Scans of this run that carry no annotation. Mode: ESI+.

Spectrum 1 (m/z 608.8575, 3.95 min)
89.060, 36; 133.085, 53; 157.086, 11; 177.112, 16; 180.099, 10; 199.094, 11; 281.062, 15; 303.086, 100; 304.095, 18; 305.154, 10; 349.180, 13; 350.195, 10; 419.225, 10; 437.234, 14; 449.157, 11; 452.117, 10; 477.766, 10; 521.251, 9; 526.293, 9; 581.643, 12; 587.294, 11; 606.307, 11; 607.275, 9.

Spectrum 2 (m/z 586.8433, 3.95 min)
89.060, 50; 133.085, 100; 137.061, 11; 151.096, 10; 177.112, 34; 195.122, 14; 207.067, 10; 217.102, 13; 229.156, 19; 230.079, 10; 283.170, 12; 287.147, 15; 331.172, 10; 371.218, 9; 375.197, 11; 393.204, 12; 471.159, 9; 490.137, 9; 585.257, 10.

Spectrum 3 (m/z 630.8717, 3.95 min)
89.058, 66; 133.085, 100; 201.121, 26; 239.146, 33; 261.128, 29; 393.218, 28; 407.202, 25; 416.876, 25; 419.215, 28; 437.235, 30; 622.342, 30.

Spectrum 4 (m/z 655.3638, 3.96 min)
177.112, 44; 229.157, 100; 438.238, 32; 459.245, 46; 644.368, 35; 652.332, 79; 652.838, 56; 653.270, 29; 653.344, 40.

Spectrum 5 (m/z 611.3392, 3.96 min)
89.059, 61; 95.048, 8; 113.061, 9; 129.056, 13; 133.086, 100; 137.058, 8; 140.076, 14; 155.067, 12; 166.083, 8; 177.112, 38; 195.123, 9; 217.103, 18; 221.141, 9; 239.148, 11; 261.133, 13; 303.085, 98; 304.091, 17; 305.158, 13; 327.199, 14; 349.186, 14; 375.206, 17; 419.230, 15; 437.239, 13; 465.140, 15; 481.259, 9; 608.317, 90; 608.811, 30; 609.322, 14.

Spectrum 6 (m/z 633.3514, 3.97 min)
89.059, 41; 133.085, 100; 177.112, 18; 195.125, 10; 208.100, 14; 217.104, 13; 263.140, 12; 331.177, 16; 371.227, 9; 437.240, 13; 622.337, 18; 630.328, 82; 630.837, 69; 631.334, 32; 631.818, 13.

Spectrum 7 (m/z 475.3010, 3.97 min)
70.065, 24; 98.062, 5; 120.080, 48; 121.084, 7; 147.114, 6; 177.109, 4; 180.103, 5; 185.164, 7; 219.150, 6; 229.154, 100; 230.155, 15; 366.098, 5.

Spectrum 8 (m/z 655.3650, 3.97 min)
133.084, 100; 239.146, 37; 243.129, 31; 247.113, 33; 287.143, 32; 305.162, 43; 327.200, 31; 393.213, 33; 437.240, 54; 457.681, 50; 468.239, 34; 586.583, 30; 652.343, 85; 653.349, 50.

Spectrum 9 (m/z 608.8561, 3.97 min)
89.059, 52; 129.053, 19; 133.085, 100; 151.096, 12; 155.071, 19; 166.092, 13; 177.112, 26; 195.027, 14; 195.125, 28; 228.126, 16; 239.143, 17; 261.131, 15; 287.148, 41; 303.087, 88; 304.091, 13; 304.165, 12; 305.154, 12; 327.201, 11; 331.179, 11; 349.179, 11; 375.198, 27; 437.238, 17; 465.126, 12; 591.304, 11.

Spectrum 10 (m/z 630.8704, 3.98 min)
89.060, 58; 90.064, 24; 133.085, 100; 177.112, 32; 261.128, 24; 305.161, 24; 327.206, 21; 331.176, 19; 350.190, 18; 375.217, 21; 393.206, 25; 437.227, 31; 463.249, 30; 481.264, 20; 548.269, 19; 609.333, 18; 611.304, 17; 613.331, 27; 622.338, 37; 622.847, 20.

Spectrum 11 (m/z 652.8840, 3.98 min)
89.059, 57; 133.085, 100; 177.111, 24; 215.145, 25; 261.129, 18; 265.165, 19; 426.192, 29; 507.287, 19; 644.356, 19.

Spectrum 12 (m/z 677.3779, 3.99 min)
73.031, 25; 95.053, 22; 133.084, 100; 217.103, 47; 349.183, 46; 393.210, 23; 437.232, 22; 442.436, 22; 463.241, 25; 481.258, 68; 532.385, 24; 652.878, 23; 674.359, 85; 674.851, 40.

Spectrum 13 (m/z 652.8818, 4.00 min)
87.042, 14; 89.060, 27; 133.086, 100; 136.075, 15; 155.070, 11; 177.109, 26; 199.096, 16; 239.149, 11; 283.173, 15; 287.143, 14; 301.153, 17; 305.157, 22; 371.165, 14; 371.202, 11; 375.203, 12; 393.207, 16; 463.249, 12; 523.272, 16; 622.045, 12; 644.353, 11.

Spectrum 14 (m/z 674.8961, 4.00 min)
89.059, 91; 133.083, 100; 177.112, 78; 217.098, 73; 327.196, 57; 343.208, 59; 666.365, 73; 666.412, 62; 672.234, 60; 673.242, 62.

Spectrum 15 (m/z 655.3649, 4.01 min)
86.095, 9; 89.060, 50; 104.052, 10; 133.085, 27; 134.085, 7; 159.092, 9; 166.091, 10; 177.113, 57; 178.115, 8; 217.108, 10; 219.117, 16; 221.137, 12; 229.156, 12; 243.116, 7; 245.131, 7; 261.128, 23; 263.143, 15; 274.140, 9; 287.147, 8; 353.176, 10; 393.203, 17; 437.236, 21; 443.266, 9; 644.864, 12; 645.368, 8; 652.341, 100; 652.846, 44; 653.343, 54.

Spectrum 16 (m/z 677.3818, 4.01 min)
87.042, 25; 89.060, 83; 133.086, 100; 155.071, 28; 177.114, 93; 195.128, 28; 221.141, 25; 239.151, 32; 243.119, 27; 283.175, 45; 287.147, 36; 303.162, 24; 305.158, 26; 331.176, 35; 349.188, 35; 393.206, 36; 481.261, 28; 525.292, 34; 616.484, 25; 674.357, 70; 674.854, 77; 675.340, 33.

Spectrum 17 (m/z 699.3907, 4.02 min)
133.084, 28; 177.110, 39; 326.207, 28; 349.177, 29; 375.198, 39; 525.290, 37; 644.008, 100; 645.023, 30; 696.370, 51; 696.861, 44; 697.369, 62; 697.891, 36.

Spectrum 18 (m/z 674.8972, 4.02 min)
89.058, 49; 133.086, 100; 177.111, 47; 195.121, 19; 327.191, 19; 327.231, 16; 437.231, 29; 463.250, 14; 482.268, 15; 666.370, 18; 666.880, 21; 673.384, 15.

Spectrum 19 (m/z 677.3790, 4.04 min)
89.060, 43; 133.086, 32; 177.113, 19; 221.137, 18; 261.128, 10; 305.156, 10; 393.209, 16; 437.239, 11; 463.252, 11; 481.264, 14; 525.284, 12; 666.882, 20; 667.371, 10; 674.347, 41; 674.854, 100; 675.350, 38; 675.858, 22.

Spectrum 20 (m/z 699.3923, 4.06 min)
89.060, 32; 133.085, 55; 177.109, 35; 178.115, 16; 199.100, 20; 221.141, 13; 261.128, 19; 283.142, 15; 306.154, 15; 327.156, 13; 349.184, 20; 371.223, 13; 375.191, 14; 419.222, 20; 437.227, 15; 475.212, 14; 481.264, 19; 507.276, 12; 525.285, 26; 571.306, 12; 644.003, 18; 688.383, 21; 688.893, 14; 689.384, 16; 696.367, 100; 696.872, 60; 697.379, 40; 697.876, 20.

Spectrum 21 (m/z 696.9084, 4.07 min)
89.060, 89; 131.070, 23; 133.086, 100; 144.078, 28; 177.112, 76; 195.126, 20; 221.136, 50; 238.120, 18; 261.137, 22; 265.156, 18; 305.153, 28; 306.162, 21; 329.186, 20; 350.189, 22; 391.195, 24; 437.240, 29; 525.290, 39; 657.394, 21; 688.389, 18; 695.297, 36.

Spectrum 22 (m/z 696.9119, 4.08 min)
87.043, 35; 89.060, 60; 90.063, 19; 131.070, 23; 133.086, 100; 177.112, 83; 195.122, 22; 221.132, 16; 243.121, 18; 283.171, 17; 305.158, 18; 327.205, 24; 331.172, 14; 344.123, 15; 393.201, 15; 393.727, 13; 437.236, 17; 463.243, 13; 470.276, 15; 507.291, 13; 569.303, 18; 613.344, 17; 677.383, 16; 688.384, 17; 694.258, 31.

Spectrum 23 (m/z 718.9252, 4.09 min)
87.044, 41; 89.059, 27; 133.085, 100; 177.111, 30; 199.100, 20; 243.120, 23; 287.147, 24; 305.146, 26; 309.186, 23; 375.203, 33; 464.257, 28; 477.247, 22; 577.232, 22; 676.274, 23; 710.395, 39; 710.893, 63; 715.336, 21; 717.387, 20.

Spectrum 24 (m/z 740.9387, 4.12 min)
87.043, 35; 89.060, 77; 133.085, 100; 177.111, 84; 239.144, 47; 283.178, 38; 305.157, 32; 331.673, 33; 393.211, 36; 613.343, 57; 644.024, 37; 691.978, 37; 732.400, 35; 732.915, 42; 733.431, 33.

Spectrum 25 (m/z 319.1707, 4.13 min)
92.057, 4; 93.057, 3; 103.050, 3; 106.065, 18; 107.070, 5; 120.081, 3; 124.074, 3; 125.060, 3; 126.091, 5; 130.066, 3; 132.079, 4; 134.061, 25; 134.095, 3; 135.067, 7; 138.089, 3; 148.075, 100; 149.078, 7; 166.085, 32; 167.092, 4; 176.072, 4; 180.103, 3; 194.081, 42; 195.086, 4; 225.040, 3; 231.146, 3; 243.127, 3.

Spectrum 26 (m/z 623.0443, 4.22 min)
289.942, 5; 331.952, 7; 351.960, 8; 393.972, 23; 413.977, 14; 415.974, 12; 455.990, 24; 457.982, 5; 475.995, 16; 477.991, 42; 540.006, 100; 541.008, 13; 558.015, 35.

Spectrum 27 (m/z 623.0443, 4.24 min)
125.990, 4; 290.928, 5; 331.952, 7; 351.959, 5; 353.959, 5; 393.970, 19; 413.979, 11; 415.974, 11; 416.956, 4; 455.988, 17; 457.984, 8; 475.994, 20; 477.990, 39; 540.005, 100; 541.007, 12; 558.017, 34.

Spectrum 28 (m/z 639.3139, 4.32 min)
343.174, 5; 345.144, 100; 346.146, 16; 377.177, 5; 470.228, 15; 514.210, 5; 602.022, 5.

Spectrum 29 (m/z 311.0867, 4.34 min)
65.038, 5; 80.051, 3; 89.070, 1; 92.049, 48; 93.054, 3; 99.054, 3; 108.044, 55; 109.046, 3; 110.061, 2; 124.015, 2; 124.051, 3; 125.058, 6; 126.067, 3; 127.050, 7; 139.036, 1; 140.044, 1; 141.052, 9; 145.063, 1; 154.062, 16; 155.068, 3; 156.010, 23; 156.076, 100; 157.013, 2; 157.078, 6; 173.057, 10; 218.022, 5; 230.079, 4; 245.101, 6.

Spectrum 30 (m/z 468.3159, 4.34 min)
59.049, 5; 95.059, 9; 108.079, 6; 109.100, 10; 110.070, 100; 112.084, 6; 123.043, 6; 123.080, 6; 137.097, 7; 156.077, 73; 385.045, 9; 404.293, 6; 422.303, 34; 423.300, 14; 424.316, 6; 450.297, 8.

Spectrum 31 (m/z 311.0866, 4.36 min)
65.039, 5; 80.049, 4; 82.027, 2; 92.049, 57; 93.054, 4; 98.048, 2; 99.055, 2; 108.044, 64; 109.046, 2; 110.036, 2; 110.060, 4; 111.018, 2; 124.050, 5; 125.058, 5; 127.049, 6; 141.052, 8; 145.064, 1; 154.061, 13; 155.066, 6; 156.011, 22; 156.076, 100; 157.080, 8; 158.008, 1; 173.058, 11; 218.022, 7; 230.079, 5; 245.103, 7; 311.083, 5.

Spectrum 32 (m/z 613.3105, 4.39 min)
156.075, 7; 180.100, 11; 202.083, 19; 203.090, 11; 313.153, 11; 322.155, 5; 325.148, 7; 365.146, 100; 366.150, 31; 371.097, 6; 374.225, 7; 446.243, 6; 468.259, 5; 490.230, 38; 491.234, 19; 492.251, 12; 539.075, 6; 570.319, 5; 572.318, 5; 613.302, 53.

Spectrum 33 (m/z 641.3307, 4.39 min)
275.133, 3; 345.143, 100; 346.148, 24; 347.157, 6; 348.168, 3; 450.551, 3; 470.228, 10; 471.227, 4; 472.248, 10; 473.243, 7; 514.227, 5; 515.213, 5; 516.233, 5; 638.312, 4; 639.308, 10.

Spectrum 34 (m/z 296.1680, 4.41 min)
68.051, 10; 83.085, 20; 91.058, 9; 96.079, 31; 106.063, 9; 110.059, 52; 120.080, 9; 124.075, 100; 125.082, 73; 126.090, 48; 136.074, 20; 164.070, 18; 178.083, 10; 179.064, 9; 180.102, 21; 196.105, 8; 211.122, 14; 212.130, 10; 225.136, 21; 237.108, 12; 239.155, 10; 251.119, 9; 270.137, 12; 271.139, 19; 282.133, 11; 283.145, 25; 284.157, 12; 285.160, 95.

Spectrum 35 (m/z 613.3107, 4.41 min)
202.084, 21; 271.148, 3; 279.148, 3; 313.150, 12; 314.155, 7; 321.157, 12; 322.165, 8; 324.138, 4; 325.153, 23; 343.166, 12; 365.147, 100; 366.158, 24; 367.164, 5; 381.118, 4; 402.142, 3; 446.236, 8; 489.224, 4; 490.231, 45; 491.234, 36; 492.238, 14; 506.197, 6; 569.310, 8; 613.302, 81.

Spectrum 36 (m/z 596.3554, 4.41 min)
325.154, 1; 343.165, 42; 344.172, 100; 345.174, 30; 346.177, 4; 467.237, 1; 468.249, 23; 469.254, 20; 470.259, 6; 471.261, 1; 593.332, 37; 594.336, 15.

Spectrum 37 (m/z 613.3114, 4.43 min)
190.081, 3; 202.087, 3; 280.154, 3; 313.153, 12; 314.151, 3; 316.175, 2; 321.155, 9; 322.167, 3; 323.137, 2; 325.153, 12; 326.158, 4; 327.169, 2; 343.168, 12; 344.170, 5; 365.146, 100; 366.149, 28; 367.163, 8; 444.219, 2; 446.233, 2; 466.221, 2; 489.225, 8; 490.232, 25; 491.238, 12; 492.232, 6; 493.250, 3; 506.198, 4; 524.219, 3; 569.304, 5.

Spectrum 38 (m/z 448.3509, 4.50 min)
81.035, 2; 100.076, 2; 101.079, 2; 110.104, 1; 114.093, 1; 128.070, 37; 129.073, 3; 135.117, 1; 140.105, 2; 147.118, 2; 156.102, 2; 159.117, 3; 161.132, 6; 255.214, 2; 256.214, 2; 257.212, 2; 273.220, 4; 274.229, 2; 430.331, 100; 431.333, 33; 432.336, 4; 445.094, 1.

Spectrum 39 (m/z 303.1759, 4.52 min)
120.080, 19; 121.087, 15; 135.085, 5; 138.088, 10; 162.092, 6; 180.100, 100; 181.106, 7.

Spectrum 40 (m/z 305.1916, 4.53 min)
120.082, 21; 121.089, 18; 145.106, 4; 148.933, 5; 162.088, 7; 180.101, 100; 181.106, 6.

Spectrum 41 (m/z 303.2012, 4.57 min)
79.058, 5; 83.088, 8; 91.053, 23; 97.067, 11; 105.068, 10; 117.069, 18; 120.081, 17; 121.088, 20; 123.080, 6; 129.069, 8; 131.083, 10; 143.086, 18; 155.084, 5; 157.098, 13; 159.115, 9; 176.938, 6; 180.101, 100; 181.106, 16; 183.117, 5; 199.147, 12; 211.151, 5; 239.185, 5; 257.189, 5.

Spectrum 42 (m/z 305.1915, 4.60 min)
81.071, 6; 120.080, 19; 121.088, 25; 135.080, 5; 162.094, 15; 180.101, 100; 181.104, 12.

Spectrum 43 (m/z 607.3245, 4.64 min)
164.067, 4; 180.101, 100; 181.103, 10; 182.081, 4; 194.080, 4; 257.162, 12; 301.149, 7; 303.169, 61; 304.175, 16; 317.150, 10; 482.221, 8.

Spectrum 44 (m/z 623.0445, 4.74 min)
289.942, 5; 331.955, 9; 351.959, 5; 393.969, 15; 413.976, 12; 415.971, 11; 455.989, 18; 475.994, 17; 477.987, 35; 478.988, 4; 540.006, 100; 541.011, 13; 558.018, 36.

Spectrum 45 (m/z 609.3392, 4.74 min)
124.072, 7; 180.102, 100; 181.104, 22; 182.079, 6; 287.141, 9; 288.146, 4; 303.131, 3; 303.169, 73; 304.172, 12; 305.174, 4; 317.150, 4; 482.233, 4; 484.269, 4; 525.188, 3.

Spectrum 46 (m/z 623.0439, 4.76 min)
289.943, 5; 331.953, 7; 351.962, 6; 353.959, 6; 393.970, 19; 413.975, 11; 415.973, 16; 455.987, 17; 457.983, 7; 475.992, 23; 477.991, 40; 540.005, 100; 541.009, 14; 558.017, 36.

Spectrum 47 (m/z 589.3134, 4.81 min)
142.939, 5; 179.069, 5; 200.879, 5; 301.154, 4; 302.154, 5; 333.197, 7; 343.162, 21; 345.174, 7; 346.197, 9; 348.208, 11; 349.213, 9; 390.178, 5; 392.194, 11; 404.193, 7; 405.203, 15; 406.211, 20; 421.237, 26; 422.242, 7; 447.214, 11; 452.216, 4; 462.193, 8; 463.204, 8; 464.216, 71; 465.225, 100; 466.228, 47; 467.239, 12; 558.030, 5; 589.306, 16.

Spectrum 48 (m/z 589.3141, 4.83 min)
297.122, 2; 299.139, 13; 300.140, 5; 301.153, 4; 333.181, 4; 343.168, 3; 345.175, 2; 346.190, 10; 347.194, 4; 348.208, 22; 349.211, 7; 392.195, 16; 393.202, 5; 404.195, 3; 405.205, 5; 406.216, 18; 407.217, 6; 421.236, 22; 422.234, 6; 447.215, 8; 450.201, 3; 462.203, 6; 463.206, 5; 464.218, 100; 465.224, 83; 466.230, 48; 467.235, 13; 468.237, 2.

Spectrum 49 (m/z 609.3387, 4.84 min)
180.101, 100; 181.104, 8; 182.081, 10; 246.124, 5; 301.156, 6; 303.170, 32; 304.168, 9; 361.177, 5; 369.186, 6; 465.230, 8; 484.246, 5.

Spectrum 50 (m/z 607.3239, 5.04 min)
106.065, 4; 124.080, 4; 148.074, 33; 150.100, 3; 165.997, 3; 166.085, 100; 167.089, 7; 168.101, 10; 180.100, 17; 181.105, 5; 273.159, 15; 274.163, 4; 275.178, 4; 287.138, 5; 291.169, 20; 292.170, 11; 293.187, 4; 301.155, 3; 303.168, 11; 304.173, 3; 305.151, 9; 311.146, 3; 345.142, 4; 359.173, 3; 452.840, 3; 466.227, 3; 482.228, 3; 484.237, 4.

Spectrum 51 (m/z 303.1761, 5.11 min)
106.065, 8; 120.081, 15; 121.088, 12; 124.075, 18; 138.091, 10; 148.073, 11; 180.103, 12; 186.081, 12; 187.122, 16; 198.132, 8; 199.087, 10; 200.132, 11; 201.107, 10; 212.103, 9; 213.103, 20; 215.115, 43; 215.155, 21; 226.124, 8; 227.117, 18; 228.125, 27; 229.133, 36; 230.139, 17; 231.151, 10; 241.139, 9; 243.148, 100; 244.151, 19; 273.120, 11; 303.172, 18.

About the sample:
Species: Homo sapiens
MS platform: maXis
Preparation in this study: Stool extracted overnight at 4 C in 70% methanol with sulfamethoxazole standard, diluted 1:4; Kinetex C18 UPLC, Bruker maxis qTOF, positive mode, data-dependent MS2.
Study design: Stool and serum metabolomes of patients with inflammatory bowel disease (Crohn's disease, ulcerative colitis) and healthy controls were profiled by untargeted LC-MS/MS. The design compares disease groups and sample types to find molecular signatures of Crohn's disease location and severity.
This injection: clinical group: ulcerative colitis; material: feces
Data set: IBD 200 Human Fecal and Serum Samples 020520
